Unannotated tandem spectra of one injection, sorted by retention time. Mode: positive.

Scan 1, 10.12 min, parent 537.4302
m/z	495.301	496.303	497.300
rel_int	100	32	6

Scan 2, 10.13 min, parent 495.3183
m/z	101.026	109.102	158.965	182.154	226.953	242.288	256.188	270.326	288.909	316.794	357.721	360.323	361.320	362.927	381.057	400.895	424.864	426.486	439.367	452.385	463.195	463.242	479.435	483.715	491.356	492.390	492.548	493.322
rel_int	32	26	79	23	100	26	23	31	48	23	25	81	49	23	26	24	26	23	44	26	25	23	27	25	23	23	35	25

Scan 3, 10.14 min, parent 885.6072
m/z	186.085	187.034	219.176	226.950	236.208	251.208	290.141	301.139	320.887	375.218	383.263	392.347	410.457	413.267	414.067	414.268	452.370	453.382	494.559	495.296	495.568	496.303	497.305	499.304	513.305	551.627	659.011	883.518
rel_int	6	6	6	6	5	6	6	11	5	6	5	5	8	35	5	13	6	6	20	100	8	27	15	6	6	6	6	7

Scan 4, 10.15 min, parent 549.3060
m/z	226.954	230.167	433.197	433.242	435.256	436.253	447.220	448.219	461.238	473.196	473.241	476.214	477.273	487.246	488.230	488.259	490.223	504.250	506.330	508.533	516.242	516.288	521.250	521.291	522.287	546.366	547.268	547.385
rel_int	12	12	16	14	29	12	28	13	17	15	11	13	11	18	16	15	12	25	11	13	17	12	14	23	21	13	100	12

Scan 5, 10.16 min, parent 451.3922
m/z	107.083	128.107	213.160	241.161	261.026	285.331	376.189	381.334	403.242	403.317	407.392	410.305	413.266	413.338	414.261	414.344	432.829	433.413	448.267	448.339	448.393	449.246	449.324	449.401	449.481
rel_int	31	37	29	29	37	29	30	27	30	39	39	44	100	84	39	32	38	33	39	39	34	31	29	31	36

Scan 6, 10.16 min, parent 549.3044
m/z	123.124	137.133	145.106	165.065	183.135	253.031	257.266	283.254	295.227	298.282	319.214	376.317	417.748	435.258	438.399	447.221	448.878	451.388	452.213	452.359	461.232	462.263	519.235	521.300	523.294	546.413	547.267	547.391
rel_int	28	28	46	32	34	32	35	35	29	39	28	28	29	47	32	35	28	44	29	28	45	31	34	72	30	35	100	40

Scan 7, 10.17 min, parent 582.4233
m/z	158.966	185.131	226.953	227.202	265.148	298.213	301.221	320.859	331.192	372.290	379.916	446.873	447.244	499.332	503.246	505.253	513.276	530.492	535.264	535.320	547.270	551.379	561.467	579.263	579.328	579.433	580.267	580.427
rel_int	26	33	24	25	29	30	36	32	23	26	23	25	24	30	41	46	25	26	59	24	24	40	29	73	27	45	100	43

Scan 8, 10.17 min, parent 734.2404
m/z	129.113	151.077	184.073	199.110	219.099	226.953	232.133	236.152	265.956	277.181	344.196	363.325	380.377	397.210	423.323	430.906	494.566	528.362	580.995	603.368	615.129	661.186	688.166	689.381	702.939	730.504	731.489	732.570
rel_int	42	47	100	32	31	97	37	34	37	34	31	32	31	32	34	48	55	35	34	34	31	47	83	31	31	33	46	41

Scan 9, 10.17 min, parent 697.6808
m/z	139.092	144.060	157.939	158.964	161.136	176.071	177.097	220.937	226.954	250.978	288.966	355.376	360.321	361.188	361.325	362.323	377.337	401.262	427.341	430.915	460.400	477.258	497.342	550.123	631.327	632.478	678.499	695.461
rel_int	9	7	7	9	8	6	6	13	14	7	9	7	100	9	27	7	7	7	6	17	7	7	7	6	6	6	6	9

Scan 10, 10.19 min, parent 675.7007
m/z	128.957	149.088	158.963	198.123	200.949	215.143	303.311	319.154	321.314	338.344	339.346	339.388	510.199	527.204	532.364	537.410	542.229	589.444	599.257	609.381	613.460	629.414	642.287	644.296	655.284	672.456	673.300	673.475
rel_int	9	8	9	8	9	8	8	10	8	28	21	9	12	15	9	9	10	10	10	9	9	8	11	13	12	8	100	8

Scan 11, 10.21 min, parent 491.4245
m/z	156.985	169.124	216.930	226.955	242.279	249.785	251.050	270.311	271.243	352.912	409.335	413.261	427.303	430.431	445.083	449.339	450.328	451.352	452.342	459.352	467.341	469.360	473.319	488.332	488.470	488.839	489.361	489.435
rel_int	29	24	24	24	27	24	28	27	28	24	28	24	28	25	25	48	45	100	30	36	22	47	22	24	28	37	24	22

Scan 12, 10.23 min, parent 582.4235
m/z	157.083	158.976	214.181	226.949	252.876	254.004	265.959	277.135	306.898	380.956	427.226	430.944	453.215	510.835	512.879	513.037	535.271	542.249	543.269	564.569	579.264	579.351	579.534	579.920	580.261	580.360	580.396	580.430
rel_int	27	30	25	61	26	26	25	26	27	26	28	26	26	25	26	27	27	27	27	32	100	30	38	41	49	43	43	53

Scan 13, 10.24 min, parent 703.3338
m/z	158.963	222.191	226.952	277.178	302.739	360.323	362.925	430.914	498.898	501.222	514.202	543.269	544.276	555.231	560.251	566.895	579.298	580.292	587.260	590.305	598.251	599.258	601.278	602.289	603.288	614.255	629.277	630.273
rel_int	34	15	29	21	15	15	16	58	15	14	20	31	15	16	14	16	46	29	15	14	73	27	100	96	40	22	23	14

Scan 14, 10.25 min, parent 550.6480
m/z	167.035	214.158	226.958	257.106	283.225	297.251	308.140	349.102	362.931	367.342	372.106	449.266	480.150	481.267	484.844	492.543	505.363	505.689	508.543	518.338	543.891	547.264	547.503	547.840	548.413	548.556	548.596	548.859
rel_int	33	34	68	37	32	37	40	33	37	33	39	32	36	33	39	36	38	33	40	43	34	100	36	38	59	35	43	44

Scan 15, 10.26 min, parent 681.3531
m/z	226.951	448.262	479.243	480.246	492.218	502.236	503.236	521.287	522.293	548.275	551.261	552.273	565.279	566.285	575.268	576.269	577.274	579.299	580.303	581.309	582.311	592.268	593.273	607.291	608.297	649.300	650.306	677.482
rel_int	6	6	49	19	7	9	7	22	7	5	20	9	27	18	23	9	11	36	100	38	11	5	5	26	15	8	7	5

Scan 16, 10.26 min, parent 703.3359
m/z	158.966	226.952	362.922	430.916	501.222	502.223	511.214	543.229	543.281	544.264	555.241	566.886	579.294	580.299	587.266	588.267	589.270	597.245	598.257	599.258	600.263	601.278	602.286	603.289	614.251	629.272	630.280	658.270
rel_int	12	33	7	18	15	8	9	9	16	8	18	7	47	9	20	11	8	11	48	20	10	100	86	24	12	14	15	10

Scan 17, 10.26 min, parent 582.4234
m/z	83.090	106.949	114.103	147.119	158.964	214.167	222.159	226.956	261.069	261.114	271.122	283.221	296.872	375.168	429.294	440.728	453.164	456.847	517.411	535.268	547.867	549.041	562.614	563.658	579.287	579.426	580.351	580.413
rel_int	51	47	50	62	100	76	55	97	51	49	47	59	50	63	51	52	49	55	51	47	50	51	51	51	86	54	71	77

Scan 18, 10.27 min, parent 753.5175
m/z	142.937	177.126	231.065	235.136	242.935	268.083	275.124	297.822	341.246	372.221	412.268	413.266	419.377	467.373	471.387	474.373	490.003	552.030	564.461	639.742	709.378	709.501	710.380	711.362	712.459	714.984	750.528	751.534
rel_int	46	53	51	44	52	62	46	48	47	54	42	50	48	42	47	48	43	45	45	48	100	72	83	92	45	45	70	47

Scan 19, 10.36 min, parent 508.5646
m/z	167.066	173.079	177.219	183.154	214.269	216.937	226.250	226.952	242.284	256.262	257.266	261.262	270.321	279.170	284.295	285.302	289.105	293.139	307.802	326.358	327.200	327.340	371.155	441.339	450.191	465.177	491.414	506.303
rel_int	12	11	11	15	11	10	12	12	14	100	15	10	11	10	48	12	11	10	10	11	12	12	12	11	12	13	11	10

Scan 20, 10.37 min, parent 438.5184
m/z	100.076	173.960	186.887	187.146	220.944	248.033	321.862	346.782	360.320	361.329	362.025	369.076	369.175	371.166	393.112	409.331
rel_int	81	94	100	100	79	85	81	83	87	81	74	92	96	79	89	83

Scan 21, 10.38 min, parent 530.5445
m/z	193.089	226.951	231.095	243.168	256.950	260.105	271.128	305.095	310.928	362.919	388.435	419.279	429.326	466.392	491.339	497.325	502.268	506.442	513.398	521.865	523.822	525.549	527.252	527.356	527.435	528.368	528.549
rel_int	29	100	25	31	25	28	26	26	30	19	23	25	23	24	34	30	26	24	28	27	29	30	24	22	28	30	41

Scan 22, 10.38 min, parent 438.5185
m/z	75.938	201.093	218.917	235.237	242.926	301.174	310.938	360.326	371.155	394.044	399.351	435.231	436.452	436.490
rel_int	85	93	75	76	85	82	87	73	93	100	80	65	64	76

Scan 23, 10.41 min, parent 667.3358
m/z	226.949	327.937	330.248	421.255	465.225	467.242	479.246	480.245	481.264	498.914	503.245	504.242	549.279	550.286	566.882	575.266	580.309	593.272	594.279	595.281	607.291	608.290	635.287	636.300	637.296	664.471	665.331	665.406
rel_int	65	22	15	26	41	17	55	15	22	17	57	22	52	35	20	32	16	100	46	22	46	45	37	26	16	15	48	22

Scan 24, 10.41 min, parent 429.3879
m/z	95.085	107.083	109.102	121.066	121.105	137.097	150.098	158.966	161.107	175.114	175.145	184.890	187.157	190.896	196.786	203.152	212.152	213.169	226.952	236.266	265.200	324.157	362.922	385.346	411.362	412.369	413.371	426.493
rel_int	10	12	9	10	11	10	10	14	12	12	12	11	12	10	10	12	10	15	100	11	10	10	14	10	44	13	17	12

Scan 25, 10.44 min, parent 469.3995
m/z	200.080	241.275	277.144	328.976	372.324	407.308	423.134	431.687	449.472	466.321	466.442	466.533	466.812	467.334	467.532	467.805
rel_int	34	32	42	33	30	31	35	30	32	35	42	73	35	84	100	23

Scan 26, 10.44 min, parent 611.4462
m/z	115.115	158.973	189.034	200.954	214.047	226.955	233.123	277.194	297.245	347.927	382.301	404.897	427.925	441.254	454.919	549.281	550.277	565.302	572.574	576.392	577.280	578.286	581.300	608.463	608.734	609.305	609.406	609.442
rel_int	18	17	19	32	18	34	17	21	19	23	19	17	17	19	17	23	22	26	18	19	19	50	27	21	19	100	20	26

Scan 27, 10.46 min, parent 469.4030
m/z	155.113	172.116	187.827	193.094	200.173	200.955	201.123	243.935	266.976	300.058	336.933	340.367	399.781	424.421	451.386	466.317	466.534	467.282	467.371	467.428	467.533
rel_int	25	23	21	24	21	26	24	19	26	25	19	22	24	19	23	25	100	28	22	22	55

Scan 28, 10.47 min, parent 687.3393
m/z	227.950	255.208	276.162	293.030	346.100	362.927	373.324	406.128	413.181	493.546	509.198	538.239	541.225	555.235	556.239	557.234	583.266	587.272	599.263	642.283	655.269	655.312	656.292	657.299	658.307	684.443	684.953	685.435
rel_int	25	28	25	26	27	26	25	28	25	28	34	40	67	33	100	50	30	57	34	27	63	34	32	41	34	43	27	52

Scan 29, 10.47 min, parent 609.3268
m/z	123.089	137.128	147.117	158.970	200.949	226.958	243.938	252.869	272.201	283.150	306.895	403.158	450.233	475.747	494.226	494.519	505.354	508.293	522.146	549.274	555.917	569.313	577.277	578.295	581.296	589.565	591.897	607.392
rel_int	72	63	61	70	61	62	69	58	72	66	77	62	62	61	63	63	61	62	62	100	59	63	82	96	69	66	77	68

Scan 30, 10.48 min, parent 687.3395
m/z	158.965	226.950	430.907	483.214	485.232	509.199	529.242	538.239	540.238	541.224	542.221	555.240	556.239	557.241	558.241	583.249	584.265	585.274	600.273	611.248	627.305	642.283	643.289	655.287	656.292	657.303	658.304	685.432
rel_int	22	39	29	31	31	59	21	27	21	77	32	45	72	39	22	28	33	25	33	30	22	22	41	36	100	79	22	68

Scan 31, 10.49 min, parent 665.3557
m/z	118.119	140.146	158.962	218.087	226.951	290.179	311.295	362.926	455.399	501.260	503.241	504.239	514.226	531.255	549.291	559.273	560.268	567.292	575.265	577.278	587.265	607.276	633.306	634.324	661.456	662.474	663.336	663.744
rel_int	16	14	37	17	44	15	23	39	18	14	32	20	18	15	14	100	33	22	20	14	24	15	42	19	17	27	17	14

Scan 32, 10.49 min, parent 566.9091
m/z	145.056	158.964	199.119	226.948	239.157	240.229	254.141	294.938	312.329	362.926	372.344	430.913	433.203	435.258	436.266	447.208	448.218	449.254	469.366	490.210	508.279	520.579	535.269	536.265	537.302	563.302	564.305	565.305
rel_int	8	32	9	38	10	11	8	12	8	45	10	27	18	10	10	13	9	16	9	8	13	9	14	38	13	91	100	54

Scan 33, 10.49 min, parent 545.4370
m/z	184.220	197.119	209.115	214.158	252.886	273.003	332.005	347.179	390.843	407.702	419.270	431.932	446.441	456.840	469.361	470.373	474.394	475.404	476.220	476.389	476.425	501.352	508.293	509.310	510.344	525.659	542.574	543.388
rel_int	31	42	34	36	32	33	32	32	31	45	30	32	30	33	62	44	32	36	32	30	51	31	35	53	49	40	52	100

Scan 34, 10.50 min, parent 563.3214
m/z	158.963	226.953	359.353	362.925	430.913	433.202	434.240	435.253	436.259	447.220	448.221	460.334	461.236	462.240	504.257	507.278	508.276	509.276	517.263	532.253	534.257	535.270	535.303	536.279	537.306	547.268	560.387	561.294
rel_int	21	49	17	42	36	30	33	60	35	33	30	28	49	48	28	35	21	20	32	20	41	100	93	71	40	23	22	36

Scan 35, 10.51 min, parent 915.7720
m/z	121.104	169.122	192.064	226.952	251.111	283.258	297.105	299.087	308.672	355.190	362.925	409.118	439.501	442.866	451.252	451.364	469.365	470.367	471.376	494.567	522.592	523.594	552.265	577.400	616.259	716.854	734.571	911.673
rel_int	8	10	9	28	9	8	9	8	8	9	17	8	17	13	9	9	100	22	13	18	19	10	10	9	9	12	10	9

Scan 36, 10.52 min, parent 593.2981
m/z	184.892	389.189	398.227	438.505	449.282	452.208	458.949	474.915	492.213	503.244	504.247	505.249	521.280	523.453	525.299	537.248	544.356	547.289	549.286	549.378	550.287	561.281	565.288	566.275	578.558	590.392	590.443	591.449
rel_int	19	8	7	8	8	8	11	7	8	100	47	9	13	7	8	10	7	7	40	8	14	11	19	12	7	10	20	19

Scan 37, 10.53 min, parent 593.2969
m/z	252.876	264.272	306.892	406.230	420.234	421.237	435.265	452.221	461.235	475.251	476.267	477.133	488.223	489.221	491.207	503.246	504.247	521.289	537.246	549.291	550.290	551.277	565.284	575.262	589.443	590.445	590.490	591.453
rel_int	5	5	7	7	10	10	5	12	9	8	6	5	7	6	6	100	27	7	10	20	25	7	7	7	7	6	7	6

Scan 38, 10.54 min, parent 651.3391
m/z	145.099	165.094	170.164	202.133	226.952	226.987	273.190	378.896	438.499	446.867	473.232	499.219	539.311	549.290	551.299	552.264	559.269	578.290	587.261	615.258	633.311	633.406	634.312	644.811	647.444	648.468	649.373	649.461
rel_int	42	42	53	45	86	40	41	80	41	42	50	48	44	50	44	43	92	100	46	50	79	44	61	57	59	53	56	97

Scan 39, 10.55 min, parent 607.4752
m/z	227.137	243.177	271.171	272.208	278.226	283.258	295.227	303.162	306.219	316.299	351.218	353.425	463.341	469.359	470.368	489.224	493.326	497.275	518.235	538.822	574.878	589.439	590.499	592.726	601.445	604.460	605.423	605.963
rel_int	52	38	54	38	50	47	100	38	39	39	73	38	75	85	38	40	37	45	37	40	38	62	38	54	38	61	80	38

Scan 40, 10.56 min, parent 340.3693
m/z	121.103	135.131	139.108	147.117	181.161	184.887	218.840	220.938	226.235	234.938	238.225	251.117	311.194	321.313	338.113	338.344
rel_int	16	14	17	15	16	15	14	15	15	16	14	14	22	14	18	100

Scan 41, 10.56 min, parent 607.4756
m/z	163.075	197.970	214.155	244.840	254.182	254.281	282.307	288.233	295.230	295.320	310.068	336.914	351.206	354.185	379.137	436.390	449.326	463.347	469.372	507.423	508.522	509.532	529.228	540.365	589.457	604.417	604.484	605.412
rel_int	47	51	65	55	61	50	53	60	45	49	47	49	50	50	57	47	58	55	56	50	48	52	48	51	48	68	100	78

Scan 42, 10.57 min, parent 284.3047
m/z	69.013	115.964	148.933	165.160	204.206	216.937	221.225	243.891	253.269	259.069	266.258	268.308	282.210
rel_int	68	79	83	68	85	83	74	66	87	75	83	87	100

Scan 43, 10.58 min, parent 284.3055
m/z	54.032	122.981	141.126	182.116	187.991	189.963	200.202	215.255	216.930	219.055	231.204	235.900	243.892	245.108	247.238	253.114	262.889	266.288	268.305	269.297	282.137	282.273
rel_int	57	62	62	55	74	66	54	54	66	49	50	57	49	54	58	47	51	100	47	53	53	45

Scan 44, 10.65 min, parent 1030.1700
m/z	158.963	216.940	226.952	292.983	306.889	369.256	369.367	377.048	446.909	472.373	473.226	498.896	508.577	522.599	523.599	524.607	526.623	540.394	545.049	583.264	586.792	594.322	714.767	851.699	893.879	938.773	967.748	1028.622
rel_int	6	8	12	7	6	6	9	7	6	7	6	7	7	100	55	11	6	6	7	6	6	6	7	7	7	7	6	8

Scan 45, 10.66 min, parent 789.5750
m/z	125.026	219.916	226.952	231.125	233.064	280.888	281.095	297.173	329.163	362.207	362.919	387.256	401.857	403.244	475.302	498.900	499.404	508.547	547.322	547.382	561.339	601.010	606.197	653.429	654.045	758.006	787.463	787.512
rel_int	24	20	100	20	19	27	19	19	30	25	18	21	20	35	21	27	19	20	44	19	33	19	19	21	22	19	21	24

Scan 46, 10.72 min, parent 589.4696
m/z	151.044	158.965	184.896	186.078	206.991	215.085	226.945	252.878	253.878	281.907	282.977	305.207	309.110	333.196	383.027	388.851	451.265	453.868	456.838	503.340	512.386	542.413	543.419	554.361	586.405	587.313	587.417	587.538
rel_int	54	48	54	42	56	99	48	100	55	44	61	51	51	60	51	82	42	49	75	45	40	47	47	46	45	47	46	40

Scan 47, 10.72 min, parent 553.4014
m/z	154.161	158.962	169.045	186.888	191.183	225.153	226.956	255.285	308.348	309.278	313.242	364.328	420.892	434.170	465.530	490.145	508.548	508.687	509.555	514.374	550.630	551.036	551.239	551.362	551.425	551.487	551.631	551.697
rel_int	10	9	9	9	9	9	17	9	10	8	9	8	9	8	8	10	13	10	10	12	100	12	8	20	16	12	27	10

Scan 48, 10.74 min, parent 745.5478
m/z	169.042	197.078	226.953	229.154	235.135	241.101	257.093	269.186	285.130	286.189	292.077	299.199	315.202	322.262	359.219	360.233	433.228	441.271	503.304	504.307	531.387	545.347	559.361	687.378	709.379	710.391	727.487	743.462
rel_int	7	7	29	7	10	9	7	8	10	7	7	7	7	7	11	7	12	8	11	8	7	10	7	9	100	13	9	17

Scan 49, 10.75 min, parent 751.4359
m/z	158.956	179.827	207.105	294.949	307.914	420.283	456.377	466.534	477.450	480.059	514.233	522.597	534.143	551.628	570.368	589.097	693.351	694.353	703.125	709.381	710.386	711.378	712.383	713.375	729.526	747.634	747.845	748.855
rel_int	3	3	3	4	4	4	3	4	3	4	3	5	3	3	3	3	4	8	3	100	54	59	20	8	5	5	6	3

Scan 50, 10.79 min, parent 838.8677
m/z	139.036	144.098	158.962	186.080	219.214	226.953	249.153	265.966	285.157	293.869	311.918	319.193	362.923	376.190	395.345	413.254	430.916	471.387	498.902	566.883	566.975	634.875	702.861	730.429	770.849	803.042	835.657	836.702
rel_int	7	6	18	9	7	100	7	7	7	7	7	7	12	8	7	8	26	7	11	18	11	11	21	7	14	7	8	7

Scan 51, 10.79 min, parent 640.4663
m/z	174.937	179.028	188.089	226.946	227.947	266.996	283.256	362.925	371.174	427.309	472.913	476.833	501.426	503.799	506.371	523.408	540.634	543.381	570.311	574.405	577.460	596.506	600.957	611.442	618.454	637.564	637.983	638.497
rel_int	73	96	70	71	79	100	86	79	82	82	71	71	75	89	68	82	82	73	70	82	86	68	75	75	71	68	98	100

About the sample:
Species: Cyanobacteria
Instrument: maXis
Preparation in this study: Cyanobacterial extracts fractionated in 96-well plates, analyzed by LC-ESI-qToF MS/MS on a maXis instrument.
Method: LC-ESI-qToF MS/MS, maXis
Dataset: Cyanobacteria
MassIVE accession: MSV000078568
